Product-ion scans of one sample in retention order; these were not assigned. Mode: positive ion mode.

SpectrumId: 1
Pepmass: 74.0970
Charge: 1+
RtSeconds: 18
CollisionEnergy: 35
x: [74.0971, 56.0502]
intensity: [100.0, 1.6]

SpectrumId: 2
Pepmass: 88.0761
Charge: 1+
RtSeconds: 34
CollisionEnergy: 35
x: [88.0762, 70.0659, 57.9090]
intensity: [100.0, 24.0, 1.1]

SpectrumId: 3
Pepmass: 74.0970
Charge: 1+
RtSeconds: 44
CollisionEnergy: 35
x: [74.0971, 56.0504, 60.9182]
intensity: [100.0, 1.9, 1.6]

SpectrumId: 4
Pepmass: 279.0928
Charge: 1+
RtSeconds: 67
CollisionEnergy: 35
x: [279.0931, 219.0571, 149.0235, 69.0984]
intensity: [100.0, 30.7, 18.7, 3.4]

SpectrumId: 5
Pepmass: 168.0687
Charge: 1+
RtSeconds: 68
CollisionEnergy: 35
x: [168.0689, 123.0113, 95.0611, 140.8153, 98.9122, 113.1551]
intensity: [100.0, 12.7, 7.1, 5.1, 4.5, 4.0]

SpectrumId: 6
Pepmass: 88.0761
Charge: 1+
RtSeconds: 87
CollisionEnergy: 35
x: [88.0762, 70.0658, 68.9962, 57.9400]
intensity: [100.0, 23.1, 1.1, 1.0]

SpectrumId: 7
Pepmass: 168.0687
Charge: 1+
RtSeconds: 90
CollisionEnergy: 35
x: [168.0690, 123.0114, 127.0877, 74.9723]
intensity: [100.0, 14.8, 3.4, 2.9]

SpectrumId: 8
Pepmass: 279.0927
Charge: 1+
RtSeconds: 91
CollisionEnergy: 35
x: [279.0932, 219.0570, 149.0231, 74.0581, 71.0992]
intensity: [100.0, 34.0, 18.4, 3.7, 3.6]

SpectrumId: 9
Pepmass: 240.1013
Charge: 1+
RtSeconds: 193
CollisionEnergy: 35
x: [240.1019, 194.1372, 211.8495, 176.1223]
intensity: [100.0, 3.1, 1.1, 1.1]

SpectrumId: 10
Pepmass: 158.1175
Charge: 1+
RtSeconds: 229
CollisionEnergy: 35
x: [158.1177, 58.0656]
intensity: [100.0, 0.5]

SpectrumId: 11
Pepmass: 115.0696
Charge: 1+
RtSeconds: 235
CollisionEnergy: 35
x: [70.0658, 74.0970, 72.0449, 88.0761]
intensity: [100.0, 26.3, 24.3, 21.4]

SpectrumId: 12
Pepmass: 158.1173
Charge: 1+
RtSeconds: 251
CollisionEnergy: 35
x: [158.1175, 158.1526]
intensity: [100.0, 0.6]

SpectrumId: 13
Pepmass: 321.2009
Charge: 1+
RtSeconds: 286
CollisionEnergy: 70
x: [85.0289, 60.0815]
intensity: [100.0, 6.5]

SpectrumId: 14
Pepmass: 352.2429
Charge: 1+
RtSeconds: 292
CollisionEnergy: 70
x: [118.0865, 58.0659, 59.0738]
intensity: [100.0, 5.1, 4.2]

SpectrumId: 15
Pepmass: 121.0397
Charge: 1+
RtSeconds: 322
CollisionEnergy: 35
x: [81.0703, 80.0503, 106.0397, 92.9940, 68.0092, 78.0560, 62.9340]
intensity: [100.0, 49.3, 47.2, 46.8, 45.6, 40.8, 36.5]

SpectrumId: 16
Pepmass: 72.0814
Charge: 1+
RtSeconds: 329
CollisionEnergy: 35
x: [72.0814, 57.0581, 56.0503]
intensity: [100.0, 23.5, 2.1]

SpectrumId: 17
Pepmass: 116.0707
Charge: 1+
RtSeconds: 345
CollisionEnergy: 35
x: [70.0658, 116.0708]
intensity: [100.0, 29.8]

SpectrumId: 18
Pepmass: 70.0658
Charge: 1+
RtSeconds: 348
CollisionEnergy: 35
x: [70.0658, 68.0502]
intensity: [100.0, 1.8]

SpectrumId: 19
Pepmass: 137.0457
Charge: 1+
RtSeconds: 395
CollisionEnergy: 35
x: [137.0458, 109.0653]
intensity: [100.0, 4.2]

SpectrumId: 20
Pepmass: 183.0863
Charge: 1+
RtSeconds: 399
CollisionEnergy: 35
x: [86.0970, 166.3086, 139.2378, 101.9952, 100.7496, 59.3923, 79.3237, 117.4892, 71.9108]
intensity: [100.0, 73.8, 72.2, 69.7, 69.5, 68.8, 67.7, 67.1, 64.8]

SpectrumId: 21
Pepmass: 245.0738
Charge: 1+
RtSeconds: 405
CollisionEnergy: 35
x: [245.0746, 184.0903, 125.1073, 132.0655, 227.0398, 112.0736, 112.0661, 76.9053]
intensity: [100.0, 82.8, 47.2, 47.0, 32.0, 30.0, 27.0, 24.6]

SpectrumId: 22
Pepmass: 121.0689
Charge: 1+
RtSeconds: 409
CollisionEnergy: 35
x: [81.0705, 79.9008, 79.9128, 95.0501, 67.0548, 72.9395]
intensity: [100.0, 70.2, 64.4, 63.2, 61.0, 59.4]

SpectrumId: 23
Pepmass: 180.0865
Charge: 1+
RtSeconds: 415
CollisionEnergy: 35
x: [85.0292, 134.0271, 97.0287, 162.0222, 162.0769, 144.0660, 75.0679, 98.0909, 99.9754, 99.0441]
intensity: [100.0, 84.2, 54.1, 43.0, 39.7, 37.5, 33.4, 33.3, 30.4, 29.1]

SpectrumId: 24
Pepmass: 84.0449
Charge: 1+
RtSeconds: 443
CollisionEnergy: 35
x: [84.0450, 56.0503]
intensity: [100.0, 3.8]

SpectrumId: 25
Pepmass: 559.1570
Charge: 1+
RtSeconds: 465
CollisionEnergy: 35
x: [212.0951, 234.0764]
intensity: [100.0, 3.7]

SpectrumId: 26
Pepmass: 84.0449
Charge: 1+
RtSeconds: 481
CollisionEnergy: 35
x: [84.0449, 56.0502]
intensity: [100.0, 6.1]

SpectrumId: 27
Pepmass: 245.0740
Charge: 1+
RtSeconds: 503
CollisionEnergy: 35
x: [70.0658, 245.0749, 119.0096]
intensity: [100.0, 17.7, 3.2]

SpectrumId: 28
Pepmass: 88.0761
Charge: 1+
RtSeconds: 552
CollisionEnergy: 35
x: [88.0762, 70.0658, 70.9623, 52.0422]
intensity: [100.0, 22.7, 1.1, 0.9]

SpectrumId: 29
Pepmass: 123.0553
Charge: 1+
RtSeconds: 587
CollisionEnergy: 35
x: [123.0554, 80.0501]
intensity: [100.0, 9.5]

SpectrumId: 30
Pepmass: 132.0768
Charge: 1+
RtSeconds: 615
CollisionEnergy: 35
x: [90.0554, 132.0770, 86.0970, 86.0607]
intensity: [100.0, 88.8, 36.8, 25.9]

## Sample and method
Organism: Mus musculus
Acquired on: Thermo Q Exactive Orbitrap
Genotype: wild type
Material: placenta
Method: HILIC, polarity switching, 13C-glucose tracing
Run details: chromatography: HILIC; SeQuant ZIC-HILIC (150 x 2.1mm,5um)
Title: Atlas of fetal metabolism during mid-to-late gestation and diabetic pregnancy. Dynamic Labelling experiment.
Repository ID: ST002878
